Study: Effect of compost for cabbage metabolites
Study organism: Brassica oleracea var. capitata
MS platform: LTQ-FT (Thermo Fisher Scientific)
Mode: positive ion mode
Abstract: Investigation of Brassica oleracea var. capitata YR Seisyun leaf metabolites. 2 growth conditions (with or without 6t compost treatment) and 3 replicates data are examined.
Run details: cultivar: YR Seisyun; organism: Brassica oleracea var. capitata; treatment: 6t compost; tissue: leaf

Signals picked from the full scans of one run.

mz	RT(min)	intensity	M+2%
166.086	14.69	6.6e4	-
166.084	14.72	8.6e4	-
235.180	14.80	2.0e5	-
471.103	14.82	1.3e5	13
482.089	14.85	1.8e5	8
385.106	14.85	1.4e5	-
235.180	15.00	2.2e5	-
220.118	15.11	5.2e4	-
354.078	15.25	2.8e5	-
354.075	15.25	5.0e4	-
810.916	15.46	1.6e5	-
379.038	15.56	5.4e4	-
810.414	15.59	2.0e5	-
469.353	15.68	4.7e4	-
540.612	15.93	5.4e4	-
235.180	16.00	2.4e5	-
1118.721	16.07	1.2e5	-
392.148	16.12	9.9e4	-
342.104	16.12	5.2e4	-
235.180	16.25	2.5e5	-
1119.724	16.25	8.0e4	-
448.193	16.50	1.2e5	-
378.035	16.55	3.7e5	-
355.102	16.61	7.9e5	2
355.099	16.61	1.4e5	14
726.224	16.61	1.2e5	-
355.094	16.61	1.2e5	-
372.129	16.61	7.0e4	-
380.032	16.70	1.1e5	-
610.283	16.78	1.5e5	-
469.353	16.78	4.8e4	-
236.184	16.82	5.1e4	-
380.032	16.95	1.0e5	-
811.418	16.95	7.5e4	-
1123.676	17.00	5.0e4	30
235.180	17.07	2.5e5	-
205.097	17.10	4.6e5	-
246.123	17.10	2.1e5	-
205.096	17.10	1.2e5	-
205.094	17.10	9.2e4	-
